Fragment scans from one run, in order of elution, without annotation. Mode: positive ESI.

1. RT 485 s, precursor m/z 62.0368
59.5213 168
62.0368 999

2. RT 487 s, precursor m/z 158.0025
53.9207 22
66.9110 25
70.9416 22
97.0076 215
106.9917 281
111.9682 87
112.0754 47
115.9640 56
116.9614 31
125.0023 999
129.9786 32
130.0650 58
134.9718 37
140.0696 39

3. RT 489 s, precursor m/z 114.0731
72.0807 24
72.9370 999
73.0467 64
90.9475 650
91.0572 225
108.9581 164

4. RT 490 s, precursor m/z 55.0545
51.0233 20
53.0025 172
53.0389 383
55.0545 999

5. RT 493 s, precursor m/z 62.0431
52.9329 37
53.7174 37
57.2463 35
59.5214 117
62.0432 999

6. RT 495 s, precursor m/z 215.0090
72.9919 48
73.0634 525
74.0962 192
97.0358 60
113.0886 128
120.0210 94
134.0481 189
141.1030 387
155.0827 105
168.0851 89
169.0168 913
170.1010 999
179.0300 56
215.0107 63

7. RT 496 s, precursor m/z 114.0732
68.0495 21
72.0807 35
72.9370 999
73.0467 80
90.9475 633
91.0572 323
108.9581 169

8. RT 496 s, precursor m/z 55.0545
51.0233 15
53.0025 173
53.0389 350
55.0545 999

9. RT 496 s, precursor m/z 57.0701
53.0025 999
55.0546 135

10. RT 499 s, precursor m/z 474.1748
132.8310 69
202.0382 215
211.1249 70
220.0488 349
245.1270 65
272.8454 69
306.0231 71
329.1009 999
347.1112 748
465.0211 74

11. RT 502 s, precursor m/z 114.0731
72.0807 28
72.9370 999
73.0467 80
90.9475 650
91.0572 327
108.9581 155

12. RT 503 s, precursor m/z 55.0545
51.0232 16
53.0025 176
53.0389 395
55.0545 999

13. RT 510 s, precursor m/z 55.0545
51.0232 18
53.0025 198
53.0389 349
55.0545 999

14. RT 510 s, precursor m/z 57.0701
53.0025 999
55.0545 239

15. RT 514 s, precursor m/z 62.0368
50.3595 46
50.7215 49
59.5213 215
62.0368 999

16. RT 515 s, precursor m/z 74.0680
54.0422 51
56.0498 232
56.0579 999
59.5213 213
68.5264 200
71.0291 76
74.0679 305

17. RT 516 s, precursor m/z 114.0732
68.0497 22
70.0651 38
72.0807 40
72.9371 999
73.0467 98
90.9476 683
91.0573 358
108.9581 182

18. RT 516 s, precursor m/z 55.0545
51.0233 18
53.0025 150
53.0136 21
53.0389 364
55.0545 999

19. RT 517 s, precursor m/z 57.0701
53.0025 999

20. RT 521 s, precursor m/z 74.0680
56.0497 191
56.0578 999
57.0337 119
59.5213 185
60.0216 41
68.5264 96
71.0291 89
72.0279 44
74.0681 288

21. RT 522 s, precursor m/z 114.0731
68.0494 22
72.0807 39
72.9370 999
73.0467 89
79.0539 26
90.9475 670
91.0572 382
96.0806 24
108.9581 191

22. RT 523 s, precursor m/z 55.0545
51.0232 19
53.0025 186
53.0389 342
55.0545 999

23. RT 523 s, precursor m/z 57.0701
53.0025 999

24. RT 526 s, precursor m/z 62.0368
59.5213 205
62.0368 999

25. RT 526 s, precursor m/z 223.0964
90.9040 42
165.1162 48
223.0967 999

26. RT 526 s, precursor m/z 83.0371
53.0026 41
55.0545 629
58.9980 85
59.9987 57
60.0215 104
60.9580 45
61.0650 45
69.0267 72
71.0290 999
72.0278 255
77.0083 122
78.0092 53
80.0343 579
81.0330 181

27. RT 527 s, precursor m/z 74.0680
56.0497 190
56.0578 999
57.0337 113
59.5213 199
60.5201 87
62.0101 44
68.5264 97
69.5250 87
71.0290 114
72.0277 59
74.0680 231

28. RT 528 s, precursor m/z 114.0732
68.0495 22
69.0699 33
72.0807 37
72.9371 999
73.0467 95
79.0542 33
86.0713 20
90.9475 629
91.0572 434
96.0806 27
108.9582 164

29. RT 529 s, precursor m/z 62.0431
59.5213 119
62.0432 999

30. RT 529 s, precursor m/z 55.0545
51.0233 18
53.0025 171
53.0389 363
55.0545 999

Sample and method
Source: Homo sapiens
Material: plasma
Method: LC-MS/MS positive, data-dependent MS2 setting IE2
Study: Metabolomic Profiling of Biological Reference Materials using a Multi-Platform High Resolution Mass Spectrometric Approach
